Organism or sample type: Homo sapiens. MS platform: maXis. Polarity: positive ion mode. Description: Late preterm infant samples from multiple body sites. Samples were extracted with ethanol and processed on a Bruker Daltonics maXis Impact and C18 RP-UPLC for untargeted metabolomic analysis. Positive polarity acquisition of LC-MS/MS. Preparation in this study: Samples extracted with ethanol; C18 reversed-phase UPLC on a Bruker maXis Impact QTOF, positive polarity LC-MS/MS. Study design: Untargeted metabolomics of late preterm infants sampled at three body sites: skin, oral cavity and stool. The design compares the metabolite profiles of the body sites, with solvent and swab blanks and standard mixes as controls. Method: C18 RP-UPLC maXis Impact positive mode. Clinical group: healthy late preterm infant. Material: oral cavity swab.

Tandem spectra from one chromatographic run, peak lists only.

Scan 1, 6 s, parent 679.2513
622.0287 / 1; 391.0890 / 2; 367.1389 / 2; 366.1393 / 19; 365.1361 / 100; 338.1096 / 11; 337.1050 / 48

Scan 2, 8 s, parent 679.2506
367.1442 / 4; 366.1401 / 26; 365.1361 / 100; 339.1164 / 2; 338.1082 / 10; 337.1059 / 48

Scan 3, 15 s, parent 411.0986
411.0941 / 4; 383.1079 / 9; 305.0727 / 16; 265.0600 / 12; 264.0635 / 23; 263.0619 / 80; 247.0494 / 12; 246.0529 / 16
245.0516 / 100; 233.0659 / 6; 215.0394 / 11; 205.0565 / 7; 203.0416 / 21; 199.0308 / 4; 197.0291 / 8; 187.0457 / 24
186.0331 / 5; 185.0302 / 22; 179.0194 / 5; 173.0311 / 10; 169.0343 / 15; 167.0203 / 8; 163.0302 / 7; 162.0322 / 6
161.0307 / 25; 145.0354 / 5; 143.0185 / 18; 119.0217 / 8

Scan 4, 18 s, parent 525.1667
383.1033 / 30; 366.0957 / 13; 365.0966 / 60; 355.1089 / 27; 354.1101 / 100; 347.0858 / 22; 346.1044 / 17; 345.1039 / 63
336.0980 / 20; 307.0714 / 19; 306.0742 / 26; 305.0721 / 81; 273.0837 / 33; 265.0750 / 18; 264.0764 / 73; 263.0620 / 67
255.0727 / 67; 245.0516 / 44; 192.0565 / 39; 184.0734 / 23; 184.0526 / 13; 183.0509 / 77; 174.0449 / 31; 145.0490 / 23
127.0391 / 23; 97.0285 / 22; 91.0394 / 27; 85.0289 / 22

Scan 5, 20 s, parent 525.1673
425.1163 / 15; 383.1010 / 23; 366.1000 / 18; 365.0970 / 76; 355.1106 / 28; 354.1096 / 100; 347.0833 / 19; 345.1035 / 48
337.1046 / 16; 306.0756 / 21; 305.0719 / 90; 273.0829 / 33; 264.0752 / 76; 263.0615 / 67; 255.0726 / 57; 245.0515 / 26
203.0406 / 16; 192.0570 / 32; 184.0728 / 28; 184.0502 / 15; 183.0516 / 87; 182.0817 / 25; 174.0464 / 19; 165.0557 / 21
145.0493 / 29; 136.0761 / 15; 97.0283 / 19; 91.0392 / 24

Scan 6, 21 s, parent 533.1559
381.0741 / 4; 366.1099 / 3; 365.1058 / 8; 364.0930 / 4; 363.0991 / 11; 362.0984 / 100; 354.0998 / 5; 353.0923 / 40
344.0855 / 11; 337.1060 / 15; 332.0855 / 6; 321.0511 / 16; 305.0692 / 7; 281.0710 / 24; 279.0387 / 15; 272.0670 / 40
264.0768 / 4; 263.0612 / 27; 261.0295 / 7; 245.0490 / 4; 209.0487 / 4; 200.0449 / 23; 192.0405 / 4; 191.0398 / 28
183.0499 / 5; 182.0347 / 4; 170.0334 / 4; 163.0607 / 3

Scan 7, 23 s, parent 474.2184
366.1122 / 2; 365.1143 / 5; 362.0945 / 2; 354.0999 / 2; 338.1049 / 2; 337.1075 / 6; 305.0749 / 3; 281.0728 / 3
279.0408 / 2; 245.0524 / 2; 163.0596 / 10; 145.0496 / 11; 134.1042 / 2; 133.1051 / 9; 132.1022 / 100; 130.0515 / 3
127.0396 / 2; 97.0283 / 3; 91.0377 / 5; 87.0985 / 4; 86.0970 / 38; 86.0756 / 2; 85.0304 / 2

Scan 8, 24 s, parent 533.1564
365.0985 / 10; 363.0974 / 10; 362.0960 / 100; 353.0915 / 42; 344.0900 / 10; 338.1009 / 8; 337.1059 / 25; 321.0486 / 13
297.0485 / 8; 281.0735 / 28; 279.0396 / 19; 272.0678 / 40; 263.0628 / 31; 261.0291 / 12; 254.0580 / 6; 245.0520 / 5
242.0496 / 6; 200.0456 / 22; 191.0377 / 24; 182.0381 / 11; 145.0511 / 12; 138.0611 / 6

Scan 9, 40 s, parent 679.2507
367.1386 / 4; 366.1407 / 22; 365.1365 / 100; 365.0156 / 1; 362.0996 / 2; 339.1100 / 1; 338.1088 / 12; 337.1055 / 52
337.0082 / 1; 163.0759 / 1

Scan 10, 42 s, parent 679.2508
367.1418 / 3; 366.1407 / 23; 365.1362 / 100; 362.1004 / 1; 339.1104 / 2; 338.1103 / 9; 337.1057 / 48; 337.0133 / 1

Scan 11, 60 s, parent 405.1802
359.1700 / 3; 341.1659 / 6; 271.0954 / 3; 264.0830 / 4; 263.0810 / 42; 246.0773 / 6; 245.0710 / 97; 245.0211 / 3
235.0853 / 44; 227.0574 / 5; 218.0809 / 9; 217.0753 / 100; 200.0704 / 4; 199.0663 / 40; 181.0526 / 7; 163.0754 / 4
159.0316 / 5; 149.0621 / 6; 143.1076 / 3; 105.0330 / 3

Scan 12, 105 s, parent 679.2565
367.1441 / 3; 366.1414 / 22; 365.1383 / 100; 338.1099 / 11; 337.1074 / 47

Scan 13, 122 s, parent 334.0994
235.0508 / 1; 215.0259 / 1; 197.0132 / 2; 167.0729 / 4; 150.0639 / 11; 149.0609 / 100; 137.0611 / 3; 106.0365 / 3
105.0343 / 26

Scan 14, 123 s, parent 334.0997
215.0273 / 2; 197.0129 / 1; 167.0715 / 3; 151.0672 / 2; 150.0637 / 12; 149.0611 / 100; 137.0615 / 2; 106.0376 / 3
105.0342 / 31

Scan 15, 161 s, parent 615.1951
429.1469 / 2; 411.1387 / 1; 359.1052 / 1; 341.1570 / 1; 339.1431 / 3; 339.1146 / 2; 338.1122 / 23; 337.1087 / 100
337.0377 / 2; 319.0932 / 1; 302.0787 / 4; 301.0765 / 12; 299.1490 / 4; 298.1385 / 2; 297.1351 / 3; 283.1558 / 1
261.0668 / 2; 163.0775 / 2

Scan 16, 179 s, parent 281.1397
281.1404 / 57; 279.1032 / 6; 265.1452 / 19; 263.1287 / 5; 249.0681 / 80; 232.0600 / 8; 231.0576 / 100; 213.0469 / 35
204.0466 / 6; 203.0794 / 7; 203.0689 / 5; 195.0368 / 6; 193.0428 / 19; 179.0253 / 7; 175.1001 / 8; 173.0155 / 6
161.0142 / 7; 157.0879 / 8; 157.0208 / 7; 156.0123 / 6; 134.0425 / 6; 124.0882 / 15; 123.0817 / 6; 111.0817 / 6
108.0472 / 6; 105.0715 / 8; 92.0515 / 8; 83.0865 / 6

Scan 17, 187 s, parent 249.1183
249.1160 / 53; 216.0822 / 17; 205.0897 / 17; 204.0815 / 49; 203.0730 / 47; 189.0945 / 27; 189.0581 / 32; 187.0790 / 43
173.0619 / 19; 172.0553 / 18; 171.0831 / 27; 170.0751 / 43; 169.0703 / 17; 161.0988 / 24; 161.0614 / 22; 159.0831 / 100
158.0741 / 25; 157.0672 / 52; 146.0745 / 16; 145.0668 / 32; 144.0585 / 53; 142.0793 / 31; 141.0721 / 54; 131.0867 / 40
129.0715 / 83; 128.0645 / 40; 116.0626 / 19; 115.0557 / 20

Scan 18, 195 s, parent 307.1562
307.1542 / 100; 305.1414 / 7; 290.1432 / 6; 289.1465 / 14; 249.1122 / 6; 247.0873 / 6; 233.0747 / 5; 215.0225 / 5
187.0802 / 5; 167.0735 / 15; 165.0958 / 5; 149.0989 / 8; 147.0839 / 5; 145.0538 / 6; 125.0625 / 6; 116.9857 / 6
116.1053 / 7; 109.0677 / 7; 105.0338 / 13; 99.0472 / 7; 81.0712 / 6

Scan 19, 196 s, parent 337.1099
337.1110 / 100; 335.1496 / 16; 283.0540 / 10; 250.1225 / 13; 249.1166 / 96; 247.0528 / 9; 239.0794 / 14; 232.0298 / 15
231.1062 / 9; 229.0412 / 12; 219.1035 / 17; 215.0486 / 12; 209.0499 / 19; 204.0818 / 9; 189.0943 / 20; 189.0114 / 11
187.0787 / 36; 181.0902 / 12; 177.0127 / 9; 167.0744 / 49; 159.0849 / 23; 159.0004 / 10; 146.9984 / 21; 131.0883 / 9
128.9883 / 23; 116.9878 / 19; 110.9764 / 23; 98.9771 / 41

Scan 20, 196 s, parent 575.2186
575.2187 / 100; 560.1935 / 2; 506.6949 / 1; 496.1664 / 2; 495.1602 / 5; 443.1769 / 2; 417.1570 / 3; 387.1514 / 2
366.1460 / 1; 365.1445 / 6; 363.1396 / 1; 338.1183 / 1; 337.1097 / 9; 309.1709 / 1; 307.1546 / 2; 287.0552 / 1
265.1509 / 2; 263.1295 / 1; 261.1141 / 2; 251.1260 / 2; 250.1198 / 3; 249.1158 / 12; 235.0981 / 1; 233.0870 / 2
187.0802 / 1; 181.0508 / 4; 167.0732 / 5; 149.0630 / 1

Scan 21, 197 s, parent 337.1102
337.1107 / 100; 335.1916 / 6; 335.1512 / 16; 249.1168 / 25; 247.0544 / 8; 233.0793 / 7; 232.0282 / 8; 229.0395 / 8
224.0739 / 6; 219.1087 / 7; 217.0630 / 6; 216.0595 / 6; 197.1232 / 7; 189.0934 / 7; 187.0788 / 11; 181.0528 / 10
177.0073 / 8; 167.0742 / 23; 159.0814 / 8; 153.0919 / 8; 149.0131 / 6; 147.0004 / 9; 128.9866 / 13; 116.9850 / 8
110.9789 / 9; 107.0911 / 9; 105.0369 / 6; 98.9755 / 12

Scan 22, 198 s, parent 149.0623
149.0620 / 15; 106.0392 / 6; 105.0357 / 100; 96.0538 / 4; 95.0520 / 22; 77.0398 / 15

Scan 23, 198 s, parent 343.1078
341.1963 / 10; 267.1609 / 4; 263.0833 / 5; 225.1136 / 8; 199.0624 / 2; 182.0565 / 9; 181.0523 / 100; 175.0770 / 3
171.0679 / 6; 165.0934 / 3; 164.0812 / 9; 163.0782 / 65; 155.0741 / 8; 153.0565 / 8; 140.0495 / 9; 138.0348 / 2
137.0624 / 3; 130.1220 / 4; 123.0827 / 2; 123.0447 / 3; 111.0843 / 2; 109.0664 / 3; 106.0382 / 7; 105.0352 / 71
99.0468 / 2; 97.0320 / 3; 95.0515 / 4; 81.0352 / 3

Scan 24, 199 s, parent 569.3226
569.3226 / 100; 567.2680 / 1; 337.1132 / 1; 329.1354 / 1; 325.1613 / 1; 325.1343 / 1; 324.1537 / 1; 323.1504 / 5
321.1387 / 1; 319.1114 / 1; 309.1721 / 1; 308.1637 / 1; 307.1575 / 3; 307.1156 / 1; 301.1371 / 1; 287.1191 / 1
275.0620 / 1; 268.1651 / 2; 267.1619 / 8; 267.1302 / 1; 257.0549 / 1; 251.1269 / 1; 250.1190 / 3; 249.1157 / 21
219.1042 / 1; 187.0770 / 1; 181.0877 / 1; 181.0545 / 2

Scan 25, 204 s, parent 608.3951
608.3953 / 2; 591.3655 / 4; 367.1805 / 5; 366.1458 / 3; 365.1987 / 3; 365.1439 / 15; 363.1453 / 4; 349.1673 / 3
349.1266 / 1; 347.1506 / 2; 337.1122 / 5; 325.1971 / 2; 319.1109 / 4; 309.1718 / 1; 297.1315 / 2; 295.1588 / 2
293.1418 / 3; 292.1276 / 2; 291.1243 / 5; 285.1334 / 2; 268.1646 / 11; 267.1614 / 100; 181.0517 / 5; 178.1206 / 2
177.1158 / 5; 134.0915 / 2; 133.0883 / 14; 89.0617 / 10

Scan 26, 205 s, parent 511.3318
509.2645 / 6; 285.1338 / 1; 269.1656 / 1; 268.1647 / 16; 267.1612 / 100; 247.0979 / 2; 182.0554 / 1; 181.0527 / 16

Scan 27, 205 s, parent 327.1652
325.2049 / 37; 325.1710 / 9; 301.1366 / 13; 283.1278 / 7; 247.0900 / 13; 229.0789 / 8; 211.0686 / 5; 203.0630 / 11
189.0957 / 4; 181.0529 / 5; 177.0937 / 4; 175.0783 / 5; 165.0929 / 4; 164.0805 / 4; 163.0782 / 31; 159.0367 / 4
151.0779 / 12; 145.0683 / 8; 138.0645 / 6; 137.0622 / 100; 135.0821 / 9; 133.0671 / 18; 131.0523 / 9; 123.0448 / 4
122.0384 / 5; 121.0659 / 4; 105.0364 / 5; 103.0564 / 6

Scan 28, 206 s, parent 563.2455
563.2477 / 7; 337.1120 / 4; 323.1064 / 1; 321.1183 / 3; 320.1154 / 15; 319.1117 / 100; 317.0741 / 2; 307.1577 / 1
305.1358 / 2; 303.1098 / 1; 302.1045 / 4; 301.1012 / 37; 299.0968 / 1; 295.1580 / 1; 291.1244 / 3; 286.1393 / 1
285.1363 / 3; 281.0969 / 2; 267.1613 / 5; 264.0886 / 1; 263.0850 / 23; 261.0471 / 1; 248.1013 / 2; 247.0974 / 12
246.0769 / 1; 245.0739 / 10; 227.0644 / 4; 167.0739 / 1

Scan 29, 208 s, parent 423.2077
423.2055 / 2; 237.1142 / 2; 233.1201 / 2; 219.1040 / 3; 205.0886 / 2; 201.0940 / 3; 194.0940 / 2; 193.0894 / 10
192.0811 / 2; 187.0778 / 2; 181.0891 / 3; 179.0728 / 1; 175.0786 / 3; 168.0764 / 11; 167.0731 / 100; 163.0782 / 7
161.0625 / 7; 159.0835 / 2; 152.0485 / 1; 151.0789 / 2; 145.0670 / 2; 137.0618 / 1; 133.0661 / 3; 131.0516 / 3
124.0533 / 2; 123.0458 / 3; 107.0505 / 3; 105.0716 / 1

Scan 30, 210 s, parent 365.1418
365.1452 / 100; 363.1790 / 8; 363.1529 / 5; 349.2013 / 18; 349.1502 / 8; 347.1876 / 8; 347.1533 / 13; 309.1720 / 7
271.0949 / 7; 263.0851 / 21; 251.0959 / 7; 249.1065 / 6; 245.0753 / 14; 243.1036 / 6; 221.0616 / 5; 167.0745 / 10
162.0602 / 5; 159.0734 / 5; 157.0996 / 5; 149.0624 / 17; 139.0782 / 6; 137.0975 / 6; 137.0630 / 11; 133.0701 / 5
125.0960 / 6; 123.0835 / 6; 109.0680 / 7; 105.0352 / 14

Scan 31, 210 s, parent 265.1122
245.0733 / 7; 217.0897 / 44; 209.1226 / 5; 205.0881 / 10; 203.0721 / 8; 202.0650 / 6; 191.0690 / 8; 190.0660 / 93
184.0532 / 5; 175.0770 / 5; 175.0448 / 8; 174.0669 / 10; 173.0630 / 65; 161.0633 / 7; 159.0815 / 6; 156.0605 / 22
155.0634 / 34; 149.0998 / 5; 147.0825 / 10; 146.0713 / 12; 145.0670 / 100; 132.0597 / 6; 129.0692 / 6; 128.0634 / 5
117.0719 / 33; 115.0560 / 27; 105.0713 / 5; 91.0555 / 5

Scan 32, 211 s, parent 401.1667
383.1680 / 16; 355.1780 / 5; 351.1282 / 4; 343.1239 / 4; 337.1646 / 5; 337.1104 / 5; 331.1212 / 5; 330.1149 / 12
323.1324 / 4; 316.0958 / 4; 315.0922 / 16; 308.1075 / 4; 291.1068 / 4; 271.1004 / 7; 263.0853 / 6; 249.0945 / 8
248.0880 / 4; 247.1051 / 10; 229.0957 / 7; 217.0895 / 26; 212.1005 / 12; 211.0977 / 100; 205.0877 / 8; 202.0655 / 4
187.0801 / 5; 167.0735 / 23; 159.0828 / 7; 107.0512 / 5

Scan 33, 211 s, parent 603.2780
434.1861 / 1; 433.1819 / 5; 417.1758 / 4; 416.1740 / 20; 415.1708 / 100; 281.0956 / 4; 265.0875 / 1; 264.0881 / 6
263.0848 / 54; 246.0774 / 2; 245.0740 / 24; 227.0631 / 6; 205.0893 / 3; 181.0534 / 2; 173.0629 / 1; 167.0732 / 2

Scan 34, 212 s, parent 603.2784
434.1849 / 1; 433.1818 / 5; 419.1654 / 1; 417.1751 / 3; 416.1745 / 19; 415.1711 / 100; 281.0956 / 5; 265.0878 / 1
264.0883 / 6; 263.0849 / 59; 246.0777 / 2; 245.0740 / 24; 227.0631 / 5; 181.0534 / 3

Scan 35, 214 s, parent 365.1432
363.1827 / 68; 363.1488 / 39; 349.2086 / 57; 349.1663 / 60; 347.1899 / 45; 321.1779 / 39; 309.1733 / 39; 263.0875 / 48
251.1297 / 31; 251.0929 / 34; 245.0760 / 44; 243.1044 / 31; 218.0933 / 32; 215.0255 / 35; 177.0943 / 32; 167.1101 / 40
167.0703 / 30; 165.0951 / 48; 163.0776 / 69; 159.0820 / 32; 151.0766 / 35; 149.0980 / 32; 149.0636 / 33; 137.0606 / 100
109.0668 / 47; 105.0356 / 52; 95.0879 / 36; 95.0524 / 55

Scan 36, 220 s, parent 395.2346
393.2338 / 19; 393.1954 / 38; 379.2158 / 10; 377.2007 / 13; 375.1905 / 11; 357.1398 / 8; 351.1864 / 10; 289.1342 / 9
181.0511 / 12; 177.1161 / 30; 173.0991 / 8; 167.1082 / 8; 153.0934 / 10; 149.0989 / 17; 149.0619 / 19; 144.0792 / 9
135.0839 / 10; 133.0876 / 57; 131.0744 / 11; 124.0847 / 12; 123.0822 / 14; 102.0692 / 8; 99.0441 / 10; 97.0656 / 9
89.0613 / 100; 73.0305 / 21

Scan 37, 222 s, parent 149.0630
149.0631 / 18; 106.0402 / 9; 105.0373 / 100; 96.0539 / 2; 95.0513 / 32; 78.0443 / 2; 77.0405 / 23

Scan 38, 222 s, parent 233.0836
233.0835 / 72; 219.0214 / 17; 217.0261 / 11; 216.0311 / 27; 215.0284 / 100; 201.0089 / 12; 199.0184 / 3; 198.0205 / 28
197.0162 / 86; 182.9999 / 10; 181.0059 / 4; 180.0101 / 6; 179.0034 / 16; 163.0352 / 6; 162.9928 / 5; 161.9993 / 11
160.9949 / 14; 150.0661 / 5; 149.0624 / 10; 145.0188 / 6; 117.0022 / 4; 106.0391 / 19; 105.0361 / 69; 100.9947 / 5
96.0553 / 6; 95.0521 / 10; 78.0447 / 6; 77.0402 / 14

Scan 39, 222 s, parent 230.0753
219.0226 / 1; 217.0311 / 1; 216.0315 / 5; 215.0273 / 74; 202.0196 / 1; 199.0200 / 1; 198.0200 / 3; 197.0165 / 50
184.0070 / 1; 181.0433 / 4; 180.0097 / 1; 179.0062 / 28; 163.0320 / 7; 160.9953 / 12; 150.0659 / 5; 149.0629 / 60
145.0192 / 2; 137.0152 / 2; 119.0042 / 2; 117.0034 / 3; 106.0395 / 8; 105.0360 / 100; 100.9928 / 2; 95.0513 / 12
77.0406 / 8

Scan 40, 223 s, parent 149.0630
149.0628 / 16; 106.0403 / 8; 105.0375 / 100; 96.0546 / 2; 95.0512 / 34; 78.0436 / 2; 77.0406 / 23

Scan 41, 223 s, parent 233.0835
233.0828 / 82; 219.0213 / 20; 217.0233 / 13; 216.0309 / 62; 215.0280 / 100; 201.0099 / 18; 199.0211 / 5; 198.0214 / 37
197.0158 / 65; 184.0087 / 5; 182.9991 / 8; 181.0426 / 6; 180.0097 / 14; 179.0065 / 25; 163.0327 / 7; 162.9911 / 5
161.9982 / 4; 160.9959 / 14; 150.0667 / 12; 149.0656 / 20; 145.0241 / 5; 106.0397 / 23; 105.0370 / 84; 100.9939 / 4
96.0523 / 5; 95.0515 / 30; 77.0404 / 16; 56.9688 / 12

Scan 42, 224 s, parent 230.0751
216.0307 / 6; 215.0275 / 80; 202.0190 / 2; 198.0210 / 4; 197.0164 / 48; 184.0094 / 1; 181.0423 / 3; 180.0095 / 2
179.0054 / 27; 163.0304 / 6; 160.9951 / 11; 150.0666 / 6; 149.0633 / 56; 145.0213 / 2; 137.0143 / 2; 119.0039 / 3
117.0040 / 2; 106.0400 / 9; 105.0361 / 100; 100.9932 / 3; 95.0512 / 11; 77.0409 / 8; 56.9678 / 2

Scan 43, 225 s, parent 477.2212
298.1583 / 19; 297.1545 / 94; 281.1495 / 2; 280.1475 / 21; 279.1435 / 100; 267.1613 / 3; 265.1455 / 3; 262.1352 / 3
261.1323 / 16; 252.1141 / 2; 251.1473 / 2; 251.1113 / 16; 250.1040 / 3; 238.1005 / 10; 237.0956 / 35; 233.1366 / 2
233.0993 / 4; 225.0954 / 9; 224.0837 / 4; 223.0798 / 27; 219.0850 / 3; 213.0949 / 9; 212.0837 / 3; 211.0796 / 20
199.0803 / 12; 197.0636 / 5; 99.0825 / 3; 85.0308 / 3

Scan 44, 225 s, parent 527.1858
525.2974 / 1; 525.1954 / 1; 343.1096 / 2; 325.0969 / 5; 319.1524 / 3; 283.0849 / 1; 247.0928 / 1; 233.0861 / 2
199.0642 / 4; 186.0888 / 3; 185.0846 / 24; 183.0564 / 1; 182.0562 / 14; 181.0531 / 100; 155.0721 / 3; 154.0636 / 4
153.0571 / 8; 149.0626 / 3; 140.0493 / 2; 123.0482 / 1; 109.0301 / 1

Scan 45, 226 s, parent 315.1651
297.1569 / 4; 279.1430 / 11; 261.1345 / 6; 251.1113 / 10; 250.1034 / 6; 238.1015 / 7; 237.0951 / 23; 236.0881 / 4
233.0999 / 7; 225.0966 / 7; 224.0850 / 5; 223.0798 / 28; 219.0836 / 7; 213.0957 / 6; 212.0852 / 4; 211.0800 / 26
210.0717 / 4; 209.0992 / 4; 200.0831 / 3; 199.0789 / 21; 197.0642 / 5; 195.0841 / 8; 191.0879 / 4; 183.0845 / 3
181.0697 / 4; 150.0673 / 8; 149.0629 / 100; 105.0358 / 35

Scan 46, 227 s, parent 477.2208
298.1568 / 19; 297.1543 / 97; 280.1470 / 23; 279.1437 / 100; 267.1624 / 3; 267.1257 / 6; 265.1476 / 6; 262.1351 / 4
261.1331 / 19; 252.1139 / 4; 251.1460 / 3; 251.1109 / 18; 250.1037 / 5; 238.1007 / 12; 237.0957 / 39; 233.1383 / 3
233.0885 / 5; 225.0963 / 11; 224.0833 / 5; 223.0797 / 30; 219.0834 / 3; 213.0954 / 10; 212.0828 / 4; 211.0797 / 22
199.0798 / 15; 197.0642 / 5; 99.0824 / 4; 85.0303 / 4

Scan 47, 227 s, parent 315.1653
279.1454 / 3; 261.1319 / 1; 251.1107 / 2; 238.1027 / 2; 237.0953 / 7; 233.0988 / 2; 225.0952 / 1; 223.0788 / 7
219.0865 / 2; 213.0969 / 2; 211.0811 / 7; 209.1005 / 1; 205.1075 / 1; 199.0794 / 8; 197.0638 / 2; 195.0835 / 2
151.0677 / 1; 151.0427 / 1; 150.0663 / 10; 149.0628 / 100; 125.0629 / 1; 107.0505 / 1; 106.0394 / 3; 105.0356 / 35
95.0511 / 1

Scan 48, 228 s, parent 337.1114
337.1126 / 100; 335.1886 / 54; 335.1538 / 19; 285.0690 / 9; 281.0488 / 8; 279.1414 / 7; 267.0626 / 11; 247.0884 / 6
243.0935 / 10; 230.0744 / 14; 225.0825 / 9; 217.0815 / 6; 215.0255 / 14; 197.0197 / 12; 186.0620 / 6; 181.0517 / 15
177.0951 / 6; 165.0894 / 7; 160.9960 / 5; 153.0555 / 8; 151.0748 / 7; 133.1054 / 6; 125.0634 / 8; 123.0849 / 6
111.0813 / 6; 109.0676 / 5; 105.0349 / 14; 95.0860 / 6

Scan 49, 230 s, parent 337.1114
337.1122 / 89; 335.1899 / 100; 317.1758 / 5; 285.0667 / 11; 277.1114 / 5; 267.0537 / 5; 251.1295 / 13; 243.0956 / 6
221.0838 / 29; 215.0277 / 15; 197.0153 / 10; 181.0507 / 5; 179.0079 / 7; 177.0961 / 5; 165.0910 / 5; 163.0779 / 5
161.1020 / 5; 149.1004 / 7; 149.0625 / 8; 147.1205 / 5; 133.1018 / 4; 127.0779 / 6; 125.0629 / 5; 119.0871 / 5
107.0491 / 7; 105.0361 / 12; 99.0434 / 5; 93.0725 / 7

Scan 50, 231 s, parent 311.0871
311.0872 / 18; 246.1119 / 1; 245.1081 / 11; 236.0380 / 1; 230.0845 / 5; 218.0279 / 8; 173.0619 / 8; 158.0111 / 1
157.0829 / 6; 157.0185 / 3; 156.0802 / 100; 156.0148 / 41; 155.0720 / 8; 154.0645 / 10; 149.0629 / 2; 141.0565 / 4
127.0528 / 4; 126.0680 / 1; 125.0611 / 3; 120.0578 / 1; 110.0622 / 3; 109.0500 / 2; 108.0465 / 36; 105.0352 / 1
93.0563 / 2; 92.0514 / 21

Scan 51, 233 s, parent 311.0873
311.0874 / 17; 246.1102 / 1; 245.1084 / 11; 236.0385 / 2; 230.0851 / 4; 218.0278 / 7; 173.0623 / 7; 158.0113 / 2
157.0829 / 7; 157.0175 / 3; 156.0803 / 100; 156.0149 / 39; 155.0723 / 8; 154.0645 / 11; 149.0632 / 2; 141.0561 / 4
127.0529 / 4; 126.0685 / 2; 125.0606 / 3; 124.0529 / 1; 120.0582 / 2; 110.0622 / 3; 109.0497 / 2; 108.0466 / 38
105.0360 / 1; 93.0565 / 2; 92.0514 / 21
